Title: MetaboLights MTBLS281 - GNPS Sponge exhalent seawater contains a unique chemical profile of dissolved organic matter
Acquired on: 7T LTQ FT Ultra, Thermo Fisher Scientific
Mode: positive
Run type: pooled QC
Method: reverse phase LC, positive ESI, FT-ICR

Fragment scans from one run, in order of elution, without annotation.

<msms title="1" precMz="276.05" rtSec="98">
<x>267.0752 258.0489 257.0419 247.0876 230.9687 230.0320 204.8911 171.9911 168.0587 157.0890</x>
<rel_int>13 100 42 24 19 32 19 29 12 22</rel_int>
</msms>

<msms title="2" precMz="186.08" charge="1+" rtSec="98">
<x>176.9418 167.9600 144.8370 143.9225 141.9616 140.0538 137.9776 126.8416 125.9263 59.9177</x>
<rel_int>4 100 5 24 15 4 3 3 27 9</rel_int>
</msms>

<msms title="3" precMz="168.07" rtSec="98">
<x>150.0014 140.1664 137.9270 126.8302 125.9918 125.0073 124.0260 122.0851 108.9874 107.8692</x>
<rel_int>30 9 7 12 100 3 3 3 3 4</rel_int>
</msms>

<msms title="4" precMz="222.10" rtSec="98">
<x>207.1599 205.2021 204.0649 180.8406 179.9846 175.9807 161.9073 148.0269 130.0115 116.1160</x>
<rel_int>3 8 100 3 7 7 7 26 9 3</rel_int>
</msms>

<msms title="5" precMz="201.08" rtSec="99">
<x>183.1198 173.1593 159.8688 158.9459 156.0934 155.0671 129.0024 114.0194 110.9488 59.9219</x>
<rel_int>100 11 10 8 12 22 41 11 13 74</rel_int>
</msms>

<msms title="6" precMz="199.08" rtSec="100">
<x>181.0797 170.9404 163.1553 157.0359 153.0188 96.9779 95.0852 93.0356 82.9068 80.9959</x>
<rel_int>100 15 23 17 12 15 15 12 29 10</rel_int>
</msms>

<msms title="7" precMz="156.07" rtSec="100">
<x>138.9457 137.9328 127.9317 125.9988 113.9116 113.1187 109.8695 95.9061 74.0175 59.9559</x>
<rel_int>6 63 11 4 100 3 33 16 2 4</rel_int>
</msms>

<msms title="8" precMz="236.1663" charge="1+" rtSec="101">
<x>218.1242 200.0798 194.1714 190.1432 178.0987</x>
<rel_int>16 100 2 5 10</rel_int>
</msms>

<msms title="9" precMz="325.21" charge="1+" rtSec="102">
<x>309.1257 308.0790 307.1245 297.1501 289.1809 279.0011 269.1148 268.1096 217.2099 201.1303</x>
<rel_int>3 3 21 3 7 2 100 24 3 3</rel_int>
</msms>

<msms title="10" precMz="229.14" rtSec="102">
<x>212.1188 211.0266 200.9680 193.0558 187.9401 170.0425 169.0220 151.0082 146.8598 128.9241</x>
<rel_int>3 100 5 16 4 4 7 4 16 8</rel_int>
</msms>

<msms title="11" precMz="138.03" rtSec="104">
<x>120.9670 119.9710 111.1391 110.0690 101.9990 96.9190 95.8925 95.0045 84.0618 82.0881</x>
<rel_int>59 56 9 67 6 18 100 11 8 31</rel_int>
</msms>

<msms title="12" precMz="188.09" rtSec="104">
<x>169.9779 160.1516 156.0096 146.0391 142.1042 128.1356 125.9794 125.0501 114.0873 111.1077</x>
<rel_int>100 9 14 17 26 25 37 10 12 8</rel_int>
</msms>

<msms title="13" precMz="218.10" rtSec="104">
<x>200.0363 190.0123 186.1155 182.0551 176.9627 176.0459 174.9444 168.0515 138.0307 125.9375</x>
<rel_int>100 27 36 7 12 8 13 56 11 19</rel_int>
</msms>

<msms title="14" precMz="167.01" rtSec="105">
<x>150.1328 149.0335 140.1811 139.0023 131.0278 125.8959 124.9338 121.0392 110.9278 109.0750</x>
<rel_int>9 25 3 9 2 100 32 3 7 3</rel_int>
</msms>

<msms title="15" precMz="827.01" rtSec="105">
<x>817.8992 809.0670 808.3802 805.3308 792.2590 777.9544 739.1324 666.2620 574.0026 483.2271</x>
<rel_int>36 39 100 35 31 67 22 37 30 24</rel_int>
</msms>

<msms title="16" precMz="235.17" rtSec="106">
<x>226.1130 218.1685 217.0087 199.0636 193.8539 192.9378 189.0987 179.0623 174.9781 163.1139</x>
<rel_int>6 6 100 27 6 12 8 25 8 9</rel_int>
</msms>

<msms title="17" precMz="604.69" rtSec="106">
<x>587.1455 586.1305 569.3989 568.0164 561.0342 545.1329 528.0248 524.7369 506.9509 446.2284</x>
<rel_int>73 100 48 41 22 30 26 33 22 29</rel_int>
</msms>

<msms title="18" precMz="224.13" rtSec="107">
<x>214.9158 206.9308 205.9845 182.9274 182.0612 177.9542 165.0673 128.0220 120.9960 93.0182</x>
<rel_int>24 19 75 42 15 16 100 12 13 15</rel_int>
</msms>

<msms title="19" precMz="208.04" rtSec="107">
<x>191.0435 190.0534 180.0653 166.9454 166.0925 164.1184 162.0366 149.1315 144.0185 98.9883</x>
<rel_int>19 100 30 10 14 12 10 10 11 13</rel_int>
</msms>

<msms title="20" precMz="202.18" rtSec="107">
<x>185.0881 183.9802 174.1575 165.8401 146.0852 141.9307 126.0894 101.9454 83.9057 61.8935</x>
<rel_int>5 37 7 6 7 7 7 100 5 10</rel_int>
</msms>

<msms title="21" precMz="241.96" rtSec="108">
<x>232.1422 225.2744 223.9582 223.0555 212.0030 209.8793 205.2305 199.0789 196.0466 181.9252</x>
<rel_int>9 14 100 52 8 8 9 13 12 17</rel_int>
</msms>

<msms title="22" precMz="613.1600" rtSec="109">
<x>604.2657 595.1647 594.4480 589.7659 572.8445 569.1812 568.2547 484.1631 466.3885 355.0900</x>
<rel_int>12 67 22 12 12 9 11 100 11 70</rel_int>
</msms>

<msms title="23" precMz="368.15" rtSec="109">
<x>350.9012 349.9765 349.0476 333.1912 332.0464 326.2804 324.0638 323.2848 220.9552 203.9765</x>
<rel_int>17 100 4 4 35 5 6 4 4 12</rel_int>
</msms>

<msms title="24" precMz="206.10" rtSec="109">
<x>197.1030 191.0771 189.0388 187.9569 178.1045 170.0541 164.9011 164.0100 158.0284 146.0212</x>
<rel_int>10 5 15 100 18 6 6 18 5 5</rel_int>
</msms>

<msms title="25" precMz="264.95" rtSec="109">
<x>256.0815 248.0490 246.9536 246.0358 237.2471 228.8278 223.8506 218.8653 205.0873 139.0451</x>
<rel_int>14 12 100 32 16 9 9 10 9 14</rel_int>
</msms>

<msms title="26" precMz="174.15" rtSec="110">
<x>174.1487 156.9940 156.0413 138.1255 131.9822 127.9669 116.0327 114.0238 97.9994</x>
<rel_int>80 2 100 5 4 2 8 7 17</rel_int>
</msms>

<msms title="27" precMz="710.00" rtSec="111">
<x>692.3437 691.3626 673.9299 664.4907 659.9831 629.5838 537.3123 366.7456 346.7746 249.2416</x>
<rel_int>80 100 36 20 37 31 19 24 62 26</rel_int>
</msms>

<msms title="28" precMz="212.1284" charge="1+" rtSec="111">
<x>195.1582 194.0105 184.1465 177.1224 176.1399 170.0952 166.0708 134.0129 126.0017 95.0953</x>
<rel_int>10 100 13 7 7 9 24 8 9 9</rel_int>
</msms>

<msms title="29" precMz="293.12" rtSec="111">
<x>276.0761 275.0634 274.1729 257.0637 249.1779 239.1924 236.9042 233.2099 179.2287 137.1268</x>
<rel_int>30 100 12 16 11 5 8 8 6 8</rel_int>
</msms>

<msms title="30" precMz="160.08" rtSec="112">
<x>142.8687 141.9132 128.0089 118.0634 113.9970 60.0445</x>
<rel_int>4 100 3 19 5 3</rel_int>
</msms>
